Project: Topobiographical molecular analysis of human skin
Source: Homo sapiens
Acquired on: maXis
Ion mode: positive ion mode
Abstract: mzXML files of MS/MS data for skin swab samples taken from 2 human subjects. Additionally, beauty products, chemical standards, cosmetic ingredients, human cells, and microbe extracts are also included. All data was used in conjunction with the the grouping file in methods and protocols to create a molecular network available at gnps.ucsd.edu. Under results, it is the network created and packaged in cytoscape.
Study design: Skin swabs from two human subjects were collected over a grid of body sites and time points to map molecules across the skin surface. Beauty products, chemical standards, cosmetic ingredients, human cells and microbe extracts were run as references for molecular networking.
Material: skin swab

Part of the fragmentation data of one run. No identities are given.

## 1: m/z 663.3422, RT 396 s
[133.0814, 2%]
[177.1108, 3%]
[239.0847, 3%]
[275.1971, 2%]
[287.1482, 2%]
[499.3577, 2%]
[543.3859, 17%]
[544.3896, 7%]
[545.3891, 2%]
[562.4034, 3%]
[583.3711, 3%]
[583.4412, 4%]
[584.4531, 5%]
[663.3360, 100%]

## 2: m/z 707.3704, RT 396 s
[309.1260, 6%]
[365.1300, 11%]
[407.9621, 3%]
[446.4399, 3%]
[587.4099, 27%]
[588.4146, 11%]
[605.4203, 8%]
[606.4244, 15%]
[607.4240, 8%]
[627.4117, 4%]
[686.5033, 3%]
[703.5416, 4%]
[705.4542, 3%]
[707.3634, 100%]

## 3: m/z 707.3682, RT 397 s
[221.1374, 3%]
[283.1068, 3%]
[319.2165, 3%]
[587.4125, 20%]
[588.4150, 4%]
[589.4247, 3%]
[605.4283, 3%]
[606.4212, 8%]
[607.4316, 8%]
[627.4686, 7%]
[628.4768, 5%]
[703.5357, 3%]
[704.5372, 4%]
[707.3618, 100%]

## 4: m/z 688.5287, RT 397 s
[133.0846, 16%]
[183.2079, 15%]
[221.1373, 10%]
[272.8342, 10%]
[352.2001, 9%]
[605.4187, 58%]
[606.4266, 37%]
[671.5023, 16%]
[672.5038, 22%]
[682.9456, 10%]
[685.4993, 12%]
[686.3659, 10%]
[686.5252, 13%]
[688.5202, 100%]

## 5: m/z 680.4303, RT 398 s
[133.0831, 8%]
[283.2581, 10%]
[337.1049, 9%]
[338.0948, 10%]
[351.2585, 11%]
[365.1358, 24%]
[580.0548, 7%]
[583.4390, 14%]
[600.4694, 100%]
[601.4687, 51%]
[602.4760, 9%]
[605.4212, 9%]
[677.4481, 9%]
[678.4514, 8%]

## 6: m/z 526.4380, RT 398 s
[109.0975, 16%]
[121.1016, 14%]
[199.1255, 11%]
[221.1369, 15%]
[223.1617, 10%]
[258.1893, 10%]
[271.2659, 15%]
[289.1730, 13%]
[313.2038, 11%]
[316.2901, 14%]
[327.1989, 20%]
[509.4055, 100%]
[510.4131, 22%]
[516.8198, 11%]

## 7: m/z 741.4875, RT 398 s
[133.0871, 7%]
[146.0938, 9%]
[175.0902, 4%]
[177.1109, 4%]
[413.1893, 4%]
[627.4653, 6%]
[644.4953, 73%]
[645.4958, 25%]
[646.5057, 13%]
[647.5070, 4%]
[649.4502, 100%]
[650.4514, 8%]
[729.1002, 4%]
[737.4926, 5%]

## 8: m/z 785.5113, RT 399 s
[94.0632, 8%]
[161.1192, 8%]
[177.1163, 8%]
[265.1615, 9%]
[337.1010, 9%]
[353.2491, 9%]
[413.1905, 13%]
[641.4931, 10%]
[671.4907, 8%]
[688.5207, 100%]
[689.5236, 44%]
[690.5358, 17%]
[693.4755, 81%]
[747.9449, 8%]

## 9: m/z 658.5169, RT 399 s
[111.1147, 8%]
[133.0890, 13%]
[177.1118, 10%]
[221.1338, 8%]
[222.1429, 8%]
[230.1475, 8%]
[315.2997, 13%]
[337.1041, 14%]
[410.9186, 8%]
[459.2830, 14%]
[561.3994, 17%]
[641.4877, 42%]
[642.4846, 24%]
[658.5122, 100%]

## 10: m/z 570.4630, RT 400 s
[133.0835, 13%]
[135.0861, 8%]
[145.0135, 9%]
[177.1109, 13%]
[205.1985, 9%]
[214.0524, 9%]
[254.2557, 8%]
[315.2885, 10%]
[371.2220, 18%]
[509.4022, 9%]
[553.4304, 71%]
[554.4332, 14%]
[555.4395, 9%]
[570.4559, 100%]

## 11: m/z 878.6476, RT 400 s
[133.0842, 5%]
[177.1111, 5%]
[217.0970, 5%]
[221.1418, 6%]
[413.1903, 9%]
[526.5007, 5%]
[777.5740, 9%]
[778.5733, 7%]
[781.5275, 30%]
[782.5357, 18%]
[784.5324, 7%]
[862.6313, 5%]
[876.5356, 7%]
[878.6425, 100%]

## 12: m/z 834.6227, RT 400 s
[101.0573, 3%]
[165.0954, 3%]
[221.1398, 4%]
[312.2614, 3%]
[617.3576, 3%]
[712.1919, 3%]
[732.3621, 3%]
[737.4996, 12%]
[738.5078, 9%]
[817.5864, 7%]
[819.5936, 3%]
[827.5625, 4%]
[832.6083, 3%]
[834.6140, 100%]

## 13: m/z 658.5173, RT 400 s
[133.0847, 15%]
[162.1049, 5%]
[168.1055, 5%]
[177.1093, 11%]
[183.2096, 8%]
[309.1859, 8%]
[341.2570, 7%]
[397.2074, 5%]
[413.1949, 9%]
[462.7807, 6%]
[545.1665, 6%]
[641.4836, 32%]
[642.4836, 10%]
[658.5106, 100%]

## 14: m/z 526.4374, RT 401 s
[133.0835, 20%]
[177.1079, 18%]
[183.2112, 11%]
[211.1701, 9%]
[221.1358, 15%]
[271.2633, 11%]
[291.1574, 11%]
[327.1986, 39%]
[328.1982, 20%]
[413.2594, 12%]
[421.3472, 13%]
[453.3047, 9%]
[509.4025, 100%]
[510.4077, 29%]

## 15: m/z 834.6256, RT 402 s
[133.0848, 100%]
[137.1341, 65%]
[163.0961, 65%]
[178.1100, 68%]
[283.2732, 100%]
[291.1473, 65%]
[313.9500, 68%]
[327.2057, 65%]
[365.1520, 68%]
[399.3300, 76%]
[666.6151, 71%]
[737.5231, 68%]
[818.5964, 79%]
[827.5539, 68%]

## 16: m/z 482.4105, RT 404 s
[129.0724, 7%]
[133.0876, 16%]
[141.1118, 13%]
[159.1024, 8%]
[177.1113, 19%]
[183.2050, 10%]
[283.1729, 60%]
[315.2892, 12%]
[392.7420, 9%]
[399.2959, 8%]
[445.7925, 8%]
[465.3769, 100%]
[466.3771, 19%]
[482.4059, 20%]

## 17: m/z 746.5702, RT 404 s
[133.0866, 14%]
[177.1077, 12%]
[221.1396, 10%]
[262.1750, 6%]
[265.2519, 6%]
[283.2608, 9%]
[353.2194, 6%]
[387.7462, 6%]
[415.1785, 6%]
[609.3310, 6%]
[729.5333, 31%]
[730.5323, 9%]
[744.4575, 6%]
[746.5617, 100%]

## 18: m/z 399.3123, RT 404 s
[101.0948, 95%]
[127.0386, 91%]
[155.0796, 95%]
[155.1465, 100%]
[185.0618, 100%]
[199.0731, 86%]
[211.2111, 86%]
[249.1707, 91%]
[296.2900, 73%]
[309.1840, 86%]
[358.2436, 95%]
[397.2701, 82%]

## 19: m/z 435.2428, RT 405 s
[120.0889, 4%]
[141.1608, 4%]
[178.1111, 5%]
[201.1602, 4%]
[239.1486, 17%]
[250.1039, 5%]
[316.2722, 4%]
[333.3029, 12%]
[335.3018, 5%]
[355.2785, 100%]
[356.2857, 36%]
[357.3009, 4%]
[397.3089, 5%]
[421.3523, 21%]

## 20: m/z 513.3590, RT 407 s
[99.0404, 51%]
[123.0445, 39%]
[134.0850, 31%]
[162.9945, 37%]
[165.0570, 33%]
[177.0877, 100%]
[210.1637, 32%]
[222.1380, 60%]
[230.1474, 33%]
[232.1212, 39%]
[375.1951, 39%]
[377.1821, 45%]
[406.2448, 35%]
[455.3090, 37%]

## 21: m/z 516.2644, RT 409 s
[105.0332, 30%]
[177.0912, 100%]
[178.0992, 19%]
[191.0736, 9%]
[271.2565, 14%]
[279.1090, 9%]
[321.1684, 14%]
[334.7468, 11%]
[377.1923, 30%]
[378.1985, 11%]
[384.2543, 10%]
[417.7414, 10%]
[513.3528, 98%]
[514.3541, 56%]

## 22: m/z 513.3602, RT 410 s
[105.0326, 11%]
[111.1126, 5%]
[125.0944, 7%]
[130.0729, 5%]
[177.0880, 21%]
[185.1333, 7%]
[227.1581, 5%]
[255.1663, 6%]
[277.1441, 6%]
[356.2148, 5%]
[397.2883, 7%]
[416.2639, 6%]
[507.3669, 6%]
[513.3541, 100%]

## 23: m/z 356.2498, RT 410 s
[105.0367, 31%]
[121.0976, 29%]
[124.1202, 37%]
[151.1510, 31%]
[155.1739, 31%]
[163.0781, 59%]
[197.2254, 100%]
[240.1930, 29%]
[259.2632, 31%]
[260.2679, 54%]
[264.2461, 34%]
[277.3019, 29%]
[313.2669, 29%]
[331.3021, 29%]

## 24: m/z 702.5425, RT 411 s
[133.0258, 5%]
[177.1126, 7%]
[195.0850, 6%]
[221.1333, 7%]
[263.2387, 5%]
[280.9857, 7%]
[281.2459, 32%]
[282.2498, 12%]
[353.2041, 6%]
[361.2018, 16%]
[430.2357, 6%]
[685.5060, 14%]
[686.5140, 7%]
[702.5386, 100%]

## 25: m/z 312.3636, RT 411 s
[105.0305, 7%]
[107.0903, 5%]
[149.0595, 12%]
[161.1343, 5%]
[167.1351, 5%]
[183.1413, 5%]
[193.1929, 5%]
[216.0817, 5%]
[272.2629, 5%]
[297.2548, 5%]
[312.3601, 100%]

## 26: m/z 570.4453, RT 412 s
[133.0848, 26%]
[177.1118, 17%]
[209.0470, 14%]
[221.1366, 15%]
[282.2502, 15%]
[315.2837, 19%]
[325.2666, 15%]
[371.2248, 77%]
[372.2320, 16%]
[487.3577, 14%]
[538.3409, 15%]
[553.4293, 100%]
[554.4308, 44%]
[555.4430, 18%]

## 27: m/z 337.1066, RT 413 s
[127.1059, 4%]
[130.9950, 4%]
[175.1584, 4%]
[199.0248, 6%]
[235.1479, 3%]
[294.1311, 6%]
[298.2805, 4%]
[300.2661, 4%]
[312.1242, 5%]
[317.2097, 4%]
[323.2580, 4%]
[335.1161, 4%]
[335.2650, 3%]
[337.1038, 100%]

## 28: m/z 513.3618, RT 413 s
[177.0891, 15%]
[186.1155, 4%]
[223.2082, 7%]
[261.1686, 4%]
[357.1496, 4%]
[373.2659, 4%]
[397.2683, 15%]
[398.2688, 10%]
[435.2440, 4%]
[437.2871, 5%]
[453.3352, 5%]
[455.3112, 13%]
[511.3417, 10%]
[513.3544, 100%]

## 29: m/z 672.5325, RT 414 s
[115.1109, 8%]
[117.0935, 6%]
[173.1515, 31%]
[174.1553, 10%]
[177.1145, 6%]
[207.9990, 6%]
[231.1961, 11%]
[233.1677, 9%]
[289.2348, 10%]
[309.2739, 8%]
[337.1010, 7%]
[575.4143, 7%]
[655.4966, 26%]
[672.5237, 100%]

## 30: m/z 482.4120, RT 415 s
[133.0848, 20%]
[135.0828, 8%]
[177.1099, 24%]
[183.2101, 13%]
[195.1204, 9%]
[271.2701, 11%]
[283.1744, 93%]
[284.1729, 19%]
[315.2904, 13%]
[399.3036, 14%]
[426.7500, 9%]
[465.3773, 100%]
[466.3815, 31%]
[467.3822, 11%]

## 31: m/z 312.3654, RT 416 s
[107.0883, 3%]
[131.0793, 4%]
[149.0596, 11%]
[154.0392, 3%]
[179.1436, 3%]
[183.1709, 3%]
[186.8758, 3%]
[227.2461, 3%]
[251.0796, 3%]
[275.2168, 3%]
[297.2582, 3%]
[310.3531, 3%]
[312.3607, 100%]

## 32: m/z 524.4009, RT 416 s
[125.0960, 13%]
[135.1092, 7%]
[143.1055, 31%]
[144.1089, 8%]
[149.1291, 8%]
[209.1490, 9%]
[227.1635, 17%]
[315.2781, 8%]
[327.2055, 13%]
[443.3343, 100%]
[444.3400, 21%]
[445.3394, 10%]
[507.3658, 9%]
[509.3998, 9%]

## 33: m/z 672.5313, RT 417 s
[115.1097, 17%]
[117.0914, 8%]
[173.1526, 40%]
[175.1348, 7%]
[231.1935, 25%]
[233.1737, 7%]
[255.2287, 8%]
[289.2364, 13%]
[309.2332, 6%]
[337.1009, 9%]
[347.2827, 9%]
[367.2559, 8%]
[655.4913, 18%]
[672.5246, 100%]

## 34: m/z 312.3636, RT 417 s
[105.0326, 7%]
[135.0467, 3%]
[149.0579, 10%]
[155.1095, 4%]
[197.1369, 5%]
[205.0533, 4%]
[251.2339, 3%]
[271.1846, 4%]
[274.1853, 3%]
[312.3614, 100%]

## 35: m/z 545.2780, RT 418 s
[142.9371, 4%]
[195.0571, 2%]
[258.1985, 3%]
[269.2497, 2%]
[281.2438, 3%]
[317.1694, 3%]
[329.2086, 5%]
[343.2170, 3%]
[397.2348, 3%]
[419.2138, 2%]
[441.3083, 2%]
[465.3793, 3%]
[466.4057, 4%]
[545.2721, 100%]

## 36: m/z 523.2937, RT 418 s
[109.1010, 7%]
[123.0790, 6%]
[125.0954, 7%]
[133.0968, 5%]
[149.1308, 7%]
[209.1526, 6%]
[227.1648, 7%]
[327.2022, 12%]
[443.3327, 100%]
[444.3376, 35%]
[445.3347, 9%]
[489.3524, 6%]
[509.4034, 13%]
[521.2125, 11%]

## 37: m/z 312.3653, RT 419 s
[105.0307, 4%]
[143.0996, 3%]
[173.1094, 4%]
[177.0633, 4%]
[243.1755, 3%]
[267.2146, 4%]
[273.1824, 3%]
[274.2577, 3%]
[285.1827, 3%]
[286.1818, 3%]
[297.2683, 3%]
[304.1827, 3%]
[305.2089, 2%]
[312.3609, 100%]

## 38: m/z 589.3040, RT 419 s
[142.9388, 4%]
[239.0841, 3%]
[265.1007, 3%]
[282.1241, 2%]
[469.3475, 5%]
[470.3499, 5%]
[485.3410, 4%]
[509.3437, 2%]
[510.3357, 3%]
[510.4368, 9%]
[551.3653, 3%]
[569.3701, 3%]
[570.3733, 2%]
[589.2985, 100%]

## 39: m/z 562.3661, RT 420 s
[273.1756, 6%]
[281.2448, 16%]
[329.2083, 9%]
[465.3768, 82%]
[466.3790, 24%]
[467.3860, 6%]
[482.4055, 100%]
[483.4054, 33%]
[487.3617, 17%]
[494.3480, 6%]
[516.4205, 9%]
[538.4329, 6%]
[559.3821, 7%]
[560.3868, 9%]

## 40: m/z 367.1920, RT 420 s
[173.0132, 3%]
[257.0977, 4%]
[282.1279, 4%]
[285.1370, 5%]
[301.1352, 4%]
[303.1470, 8%]
[321.1573, 4%]
[323.1330, 4%]
[324.3242, 5%]
[344.1667, 4%]
[365.1353, 100%]
[365.2061, 5%]
[365.2643, 13%]
[367.1903, 4%]

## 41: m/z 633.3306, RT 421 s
[199.0901, 6%]
[203.1870, 5%]
[216.1167, 4%]
[239.0820, 6%]
[265.1032, 5%]
[309.1268, 4%]
[513.3729, 8%]
[514.3862, 6%]
[529.3642, 5%]
[554.4567, 10%]
[597.4447, 4%]
[630.2305, 5%]
[631.2305, 4%]
[633.3248, 100%]

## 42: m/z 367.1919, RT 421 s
[130.9996, 4%]
[140.9820, 6%]
[153.0168, 4%]
[184.0167, 4%]
[226.0936, 4%]
[253.2042, 5%]
[301.1407, 4%]
[303.1427, 9%]
[305.1380, 5%]
[321.1952, 4%]
[365.1350, 100%]
[365.2090, 4%]
[365.2670, 11%]
[367.1880, 7%]

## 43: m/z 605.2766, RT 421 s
[105.0305, 10%]
[309.2681, 10%]
[315.2915, 9%]
[352.2296, 9%]
[385.3113, 9%]
[435.0699, 9%]
[437.2456, 9%]
[509.4059, 69%]
[510.4139, 19%]
[511.4232, 9%]
[526.4300, 100%]
[527.4354, 40%]
[528.4477, 17%]
[605.2679, 27%]

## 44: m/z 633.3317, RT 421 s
[133.0877, 3%]
[142.9362, 7%]
[265.0981, 6%]
[283.1116, 3%]
[309.1263, 5%]
[377.2585, 4%]
[513.3723, 11%]
[514.3676, 6%]
[514.3838, 4%]
[529.3721, 3%]
[553.4155, 4%]
[623.4380, 4%]
[630.2365, 5%]
[633.3240, 100%]

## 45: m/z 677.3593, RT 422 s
[125.9341, 8%]
[265.1034, 9%]
[365.1370, 15%]
[377.2635, 8%]
[392.3522, 8%]
[424.3134, 9%]
[460.3286, 9%]
[557.4064, 37%]
[558.4041, 14%]
[559.4056, 13%]
[577.4095, 14%]
[641.8705, 9%]
[675.4675, 16%]
[677.3516, 100%]

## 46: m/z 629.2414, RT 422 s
[123.0812, 21%]
[142.9367, 32%]
[282.1732, 21%]
[283.2596, 23%]
[327.2198, 24%]
[353.2227, 21%]
[365.1480, 32%]
[366.1440, 21%]
[389.2433, 30%]
[513.3756, 73%]
[623.4730, 24%]
[625.4028, 29%]
[627.3058, 80%]
[629.2355, 100%]

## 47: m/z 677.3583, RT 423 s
[142.9366, 6%]
[239.0881, 6%]
[309.2832, 4%]
[333.2368, 4%]
[337.0983, 4%]
[365.1356, 11%]
[469.3504, 4%]
[557.4025, 26%]
[558.4091, 6%]
[559.4049, 5%]
[573.3903, 5%]
[577.4135, 4%]
[675.4564, 6%]
[677.3512, 100%]

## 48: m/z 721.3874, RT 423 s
[166.0956, 8%]
[221.0695, 8%]
[229.8156, 7%]
[293.8468, 7%]
[379.2470, 7%]
[486.3482, 8%]
[601.4297, 42%]
[602.4266, 21%]
[620.4453, 8%]
[621.4407, 13%]
[641.4170, 8%]
[718.5350, 9%]
[719.4039, 9%]
[721.3787, 100%]

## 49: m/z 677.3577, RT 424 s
[141.1229, 5%]
[142.9407, 10%]
[239.0900, 5%]
[271.2617, 6%]
[337.1030, 4%]
[338.1016, 4%]
[365.1346, 20%]
[557.3990, 16%]
[558.4066, 17%]
[575.4064, 6%]
[597.4542, 9%]
[674.4745, 8%]
[675.4608, 9%]
[677.3497, 100%]

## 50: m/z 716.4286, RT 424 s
[117.0933, 6%]
[221.1316, 10%]
[232.1362, 6%]
[296.9872, 6%]
[299.1359, 6%]
[311.2956, 7%]
[336.6774, 6%]
[445.2554, 8%]
[591.7527, 6%]
[601.4228, 17%]
[619.4388, 100%]
[620.4385, 67%]
[621.4427, 14%]
[713.4420, 11%]

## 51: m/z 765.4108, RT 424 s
[117.0902, 7%]
[221.1404, 8%]
[223.1554, 7%]
[239.0848, 7%]
[421.2815, 8%]
[573.3553, 7%]
[645.4531, 45%]
[646.4585, 13%]
[647.4459, 10%]
[663.4465, 10%]
[664.4648, 16%]
[665.4683, 12%]
[752.9877, 7%]
[765.4046, 100%]

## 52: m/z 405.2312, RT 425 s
[107.0841, 5%]
[133.0991, 6%]
[155.0970, 6%]
[162.1098, 6%]
[268.2263, 6%]
[314.1858, 5%]
[325.2704, 100%]
[326.2716, 21%]
[327.2755, 13%]
[328.1952, 5%]
[345.1017, 5%]
[347.3732, 5%]
[397.1555, 5%]

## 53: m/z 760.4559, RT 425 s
[98.9771, 9%]
[325.2756, 8%]
[421.2230, 10%]
[427.2138, 12%]
[645.4427, 15%]
[658.4952, 10%]
[659.5116, 10%]
[660.4970, 10%]
[661.5373, 9%]
[663.4661, 100%]
[664.4658, 58%]
[664.5674, 8%]
[665.4627, 21%]
[757.5612, 10%]

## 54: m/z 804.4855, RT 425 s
[325.2694, 81%]
[359.2417, 12%]
[405.2279, 70%]
[406.2296, 11%]
[421.1903, 15%]
[427.2098, 11%]
[702.5122, 14%]
[704.5449, 23%]
[707.4935, 100%]
[708.4915, 71%]
[709.4922, 36%]
[710.4980, 11%]
[723.4739, 14%]
[801.5854, 11%]

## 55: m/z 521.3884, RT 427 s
[102.0707, 9%]
[133.0847, 19%]
[141.1064, 8%]
[162.9869, 11%]
[227.1574, 13%]
[435.3848, 12%]
[439.1673, 9%]
[442.2107, 9%]
[512.8671, 60%]
[513.3712, 20%]
[513.8717, 17%]
[515.3463, 20%]
[515.8281, 14%]
[521.3830, 100%]

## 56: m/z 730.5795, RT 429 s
[133.0807, 32%]
[169.0449, 33%]
[173.1528, 100%]
[191.0433, 33%]
[231.1948, 74%]
[233.1776, 32%]
[289.1692, 32%]
[325.2701, 32%]
[347.2101, 31%]
[347.2837, 39%]
[405.2246, 43%]
[427.2101, 65%]
[482.3708, 31%]
[713.5419, 86%]

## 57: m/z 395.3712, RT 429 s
[105.0643, 100%]
[119.0840, 54%]
[133.0980, 65%]
[143.0853, 47%]
[145.1025, 61%]
[147.1155, 68%]
[159.1195, 68%]
[198.9891, 44%]
[199.1433, 51%]
[201.1617, 65%]
[275.2722, 51%]
[308.1346, 54%]
[309.1456, 54%]
[311.1428, 47%]

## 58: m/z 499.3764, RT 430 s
[109.1015, 10%]
[124.0713, 9%]
[175.1531, 9%]
[225.2364, 10%]
[296.1929, 9%]
[327.1839, 9%]
[392.7421, 11%]
[395.2195, 9%]
[421.2230, 9%]
[451.3087, 9%]
[490.8512, 35%]
[493.3383, 18%]
[497.3588, 100%]
[499.3712, 66%]

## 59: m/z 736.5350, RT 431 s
[149.0270, 5%]
[158.0574, 5%]
[223.1079, 5%]
[324.3489, 6%]
[383.2026, 5%]
[392.7263, 5%]
[397.2010, 5%]
[412.0435, 7%]
[590.7134, 6%]
[616.2854, 5%]
[667.8829, 5%]
[732.5792, 11%]
[733.5689, 12%]
[736.5255, 100%]

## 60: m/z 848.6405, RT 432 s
[133.0846, 5%]
[139.0779, 3%]
[155.0079, 3%]
[221.1405, 4%]
[286.2690, 3%]
[297.1791, 3%]
[310.1776, 3%]
[329.3042, 3%]
[357.2037, 3%]
[370.1991, 3%]
[768.5229, 3%]
[831.6052, 6%]
[832.6042, 3%]
[848.6301, 100%]

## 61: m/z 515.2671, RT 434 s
[105.0346, 4%]
[142.9372, 11%]
[177.0882, 12%]
[269.1698, 4%]
[319.1779, 4%]
[369.2986, 7%]
[377.1844, 4%]
[411.2867, 11%]
[454.3040, 4%]
[456.3133, 7%]
[471.2347, 15%]
[472.2416, 6%]
[513.3519, 21%]
[515.2604, 100%]

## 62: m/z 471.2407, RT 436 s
[111.1168, 2%]
[119.0823, 1%]
[121.1020, 2%]
[125.0966, 1%]
[142.9373, 2%]
[155.1417, 1%]
[195.1203, 3%]
[243.2035, 2%]
[367.1916, 2%]
[371.2984, 3%]
[391.2740, 2%]
[438.7019, 2%]
[468.2240, 2%]
[471.2356, 100%]

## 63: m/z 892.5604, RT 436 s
[369.2962, 100%]
[370.2981, 28%]
[403.2370, 5%]
[444.3045, 8%]
[446.2866, 5%]
[449.2547, 56%]
[450.2548, 13%]
[451.2593, 9%]
[466.2787, 5%]
[471.2331, 37%]
[472.2417, 6%]
[817.5443, 16%]
[818.5574, 5%]
[885.0818, 7%]

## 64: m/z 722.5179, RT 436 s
[142.0598, 11%]
[250.1637, 11%]
[251.1741, 12%]
[315.2229, 13%]
[337.1156, 23%]
[340.1999, 13%]
[427.1565, 11%]
[465.2188, 21%]
[471.2403, 15%]
[471.7281, 11%]
[642.4427, 39%]
[718.5532, 22%]
[719.5562, 14%]
[722.5138, 100%]

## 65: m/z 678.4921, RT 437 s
[98.0714, 59%]
[126.0614, 56%]
[281.1691, 62%]
[283.2648, 100%]
[337.1083, 72%]
[338.1077, 74%]
[363.2399, 59%]
[365.1348, 67%]
[365.2357, 69%]
[397.2471, 69%]
[459.2249, 59%]
[674.5268, 82%]
[675.5388, 90%]
[676.4507, 56%]

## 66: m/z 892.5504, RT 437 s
[350.2289, 6%]
[364.3308, 13%]
[369.2967, 100%]
[370.2986, 33%]
[371.2997, 9%]
[446.3012, 9%]
[448.3448, 6%]
[449.2517, 36%]
[450.2655, 13%]
[451.2450, 8%]
[471.2394, 10%]
[472.2377, 6%]
[811.5237, 8%]
[817.5440, 6%]

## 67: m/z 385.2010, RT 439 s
[117.9610, 20%]
[132.9936, 20%]
[141.9579, 39%]
[142.9854, 20%]
[188.0134, 23%]
[208.0304, 20%]
[272.0654, 100%]
[273.0695, 31%]
[310.1532, 23%]
[319.1588, 21%]
[345.1682, 22%]
[383.1755, 21%]
[383.2762, 75%]
[385.1953, 99%]

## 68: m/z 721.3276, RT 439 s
[105.0334, 16%]
[177.0876, 10%]
[232.0635, 8%]
[243.1537, 8%]
[258.9850, 7%]
[326.7740, 11%]
[334.2014, 8%]
[365.1292, 13%]
[369.2091, 7%]
[377.1901, 8%]
[386.2171, 7%]
[413.3279, 8%]
[516.2723, 9%]
[721.3223, 100%]

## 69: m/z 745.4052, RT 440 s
[127.1148, 9%]
[183.1707, 8%]
[250.0809, 16%]
[329.2369, 8%]
[333.1445, 8%]
[380.2195, 10%]
[384.1926, 100%]
[385.1946, 27%]
[386.1928, 22%]
[413.3239, 8%]
[421.8311, 8%]
[515.2629, 12%]
[742.6631, 9%]
[745.4139, 11%]

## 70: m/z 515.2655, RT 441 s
[142.9366, 4%]
[144.9392, 2%]
[177.0901, 3%]
[283.2639, 3%]
[391.3423, 4%]
[397.2702, 3%]
[398.2827, 2%]
[409.1821, 2%]
[435.2964, 2%]
[436.3984, 15%]
[437.4062, 7%]
[455.3141, 3%]
[513.3579, 11%]
[515.2605, 100%]

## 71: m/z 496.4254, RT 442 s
[133.0847, 8%]
[177.1127, 14%]
[195.1193, 5%]
[197.2233, 5%]
[221.1352, 7%]
[283.1730, 27%]
[285.2765, 17%]
[413.3199, 74%]
[414.3260, 55%]
[415.3291, 10%]
[479.3899, 100%]
[480.3946, 22%]
[481.3978, 6%]
[496.4193, 24%]

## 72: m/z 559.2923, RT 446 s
[102.0627, 4%]
[103.0513, 4%]
[141.1080, 6%]
[142.9398, 6%]
[204.1517, 4%]
[266.1628, 4%]
[367.3244, 4%]
[436.3771, 4%]
[455.3397, 5%]
[456.3277, 6%]
[480.4279, 12%]
[497.1145, 5%]
[557.3260, 6%]
[559.2877, 100%]

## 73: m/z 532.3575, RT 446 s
[133.0873, 5%]
[239.1468, 15%]
[241.1521, 4%]
[241.2552, 6%]
[313.2122, 5%]
[389.2630, 5%]
[435.3675, 100%]
[436.3710, 22%]
[437.3733, 8%]
[452.3966, 41%]
[453.3953, 14%]
[457.3498, 5%]
[529.3481, 17%]
[530.3502, 8%]

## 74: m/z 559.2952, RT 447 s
[125.0965, 2%]
[142.9379, 5%]
[144.9329, 2%]
[239.0838, 2%]
[309.2752, 2%]
[391.2859, 2%]
[411.3110, 2%]
[435.3006, 2%]
[439.3307, 2%]
[440.3396, 2%]
[455.3306, 5%]
[480.4190, 10%]
[481.4283, 4%]
[559.2874, 100%]

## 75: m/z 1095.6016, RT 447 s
[142.0834, 2%]
[439.3351, 6%]
[441.2202, 2%]
[457.3483, 6%]
[458.3542, 3%]
[479.3362, 2%]
[490.0688, 3%]
[557.2222, 2%]
[559.2871, 100%]
[560.2883, 31%]
[561.2910, 13%]
[562.2811, 4%]
[994.6672, 3%]
[1095.5885, 35%]

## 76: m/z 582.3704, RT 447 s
[98.0614, 11%]
[133.0853, 10%]
[201.1571, 10%]
[215.1429, 11%]
[315.6921, 10%]
[327.1837, 11%]
[457.3484, 100%]
[458.3506, 60%]
[459.3515, 12%]
[498.0143, 11%]
[501.3711, 51%]
[506.2998, 13%]
[573.3741, 10%]
[580.3497, 10%]

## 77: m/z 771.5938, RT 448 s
[101.0937, 15%]
[115.1114, 50%]
[117.0895, 17%]
[173.1536, 100%]
[174.1526, 12%]
[175.1333, 14%]
[231.1934, 56%]
[289.2298, 14%]
[291.2190, 10%]
[405.3225, 12%]
[501.1607, 10%]
[559.2847, 21%]
[741.8506, 11%]
[771.5847, 17%]

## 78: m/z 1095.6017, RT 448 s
[209.1244, 4%]
[439.3410, 11%]
[455.3316, 4%]
[457.3474, 8%]
[473.3095, 4%]
[559.2886, 100%]
[559.4633, 3%]
[560.2924, 48%]
[561.2832, 15%]
[562.2902, 6%]
[577.2657, 5%]
[999.4309, 4%]
[1093.6705, 4%]
[1095.5884, 44%]

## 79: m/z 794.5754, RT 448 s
[193.0988, 8%]
[232.2028, 6%]
[286.9691, 6%]
[311.2956, 6%]
[346.7324, 7%]
[439.3223, 6%]
[457.3271, 6%]
[559.2914, 8%]
[652.1464, 7%]
[663.7277, 6%]
[790.6160, 12%]
[791.5944, 9%]
[792.5556, 7%]
[794.5662, 100%]

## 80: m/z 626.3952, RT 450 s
[195.1042, 6%]
[239.0756, 6%]
[246.1203, 8%]
[337.2102, 6%]
[361.2528, 7%]
[365.1441, 7%]
[412.0596, 6%]
[501.3745, 100%]
[502.3790, 36%]
[545.4019, 57%]
[546.4069, 20%]
[547.4115, 6%]
[548.3132, 6%]
[622.4009, 6%]

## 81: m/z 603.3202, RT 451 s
[142.9379, 4%]
[239.0875, 3%]
[265.0984, 2%]
[283.1141, 1%]
[287.1498, 2%]
[483.3672, 7%]
[484.3680, 3%]
[485.3517, 2%]
[499.3614, 2%]
[523.3606, 3%]
[523.4173, 2%]
[524.4501, 12%]
[525.4481, 3%]
[603.3135, 100%]

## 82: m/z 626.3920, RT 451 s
[116.0771, 2%]
[387.8052, 2%]
[501.3786, 19%]
[502.3790, 14%]
[545.4012, 100%]
[546.1166, 2%]
[546.4040, 38%]
[547.4114, 11%]

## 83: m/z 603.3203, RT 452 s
[142.9386, 7%]
[177.1140, 2%]
[221.0795, 2%]
[239.0884, 3%]
[243.1192, 3%]
[285.2827, 2%]
[483.3620, 7%]
[484.3634, 3%]
[500.3615, 2%]
[523.3596, 3%]
[523.4199, 8%]
[524.4425, 9%]
[525.4501, 4%]
[603.3137, 100%]

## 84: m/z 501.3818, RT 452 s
[246.0984, 48%]
[387.1161, 48%]
[397.2940, 50%]
[447.3344, 55%]
[463.1138, 48%]
[470.3598, 52%]
[481.3978, 38%]
[498.3661, 65%]
[499.3657, 100%]

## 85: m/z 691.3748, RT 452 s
[239.0880, 6%]
[243.1196, 4%]
[264.2419, 5%]
[309.1230, 4%]
[376.2021, 4%]
[571.4137, 25%]
[572.4190, 13%]
[573.4193, 6%]
[590.4298, 7%]
[591.4381, 6%]
[603.3114, 4%]
[689.4396, 4%]
[689.5043, 3%]
[691.3651, 100%]

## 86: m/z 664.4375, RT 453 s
[117.0926, 5%]
[281.2518, 5%]
[389.2232, 5%]
[406.0678, 5%]
[443.3356, 4%]
[492.6996, 5%]
[567.4429, 13%]
[568.4709, 20%]
[584.4700, 100%]
[585.4744, 30%]
[586.4798, 13%]
[589.4262, 20%]
[614.3834, 6%]
[662.2909, 6%]

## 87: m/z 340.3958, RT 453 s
[105.0316, 9%]
[141.1204, 6%]
[152.0687, 5%]
[163.0747, 15%]
[239.1737, 5%]
[279.2278, 9%]
[314.2101, 5%]
[317.1597, 6%]
[321.0949, 6%]
[338.1064, 18%]
[340.3925, 100%]

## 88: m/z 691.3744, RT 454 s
[142.9376, 2%]
[239.0841, 2%]
[283.1120, 2%]
[287.1487, 1%]
[365.1378, 2%]
[391.2781, 2%]
[527.3873, 2%]
[571.4166, 17%]
[572.4180, 6%]
[587.4115, 2%]
[590.4276, 3%]
[591.4336, 2%]
[611.4688, 2%]
[691.3673, 100%]

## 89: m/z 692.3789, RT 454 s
[142.9398, 4%]
[195.0563, 4%]
[239.0846, 8%]
[243.1192, 5%]
[283.1108, 9%]
[287.1447, 4%]
[527.3851, 4%]
[571.4171, 52%]
[572.4176, 17%]
[573.4200, 6%]
[587.4108, 5%]
[611.4629, 7%]
[612.4944, 5%]
[692.3691, 100%]

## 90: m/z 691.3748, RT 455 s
[133.0836, 2%]
[142.9353, 3%]
[177.1115, 3%]
[239.0842, 4%]
[527.3929, 2%]
[571.4147, 24%]
[572.4187, 8%]
[573.4266, 3%]
[590.4328, 5%]
[591.4396, 4%]
[611.4695, 3%]
[681.4728, 3%]
[689.4927, 3%]
[691.3665, 100%]

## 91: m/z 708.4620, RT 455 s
[101.0548, 4%]
[133.0841, 9%]
[222.1408, 4%]
[258.1888, 4%]
[283.2562, 7%]
[365.1341, 21%]
[611.4727, 18%]
[612.4987, 10%]
[613.4741, 6%]
[628.4982, 100%]
[629.5046, 32%]
[630.5095, 14%]
[633.4525, 11%]
[647.2913, 4%]
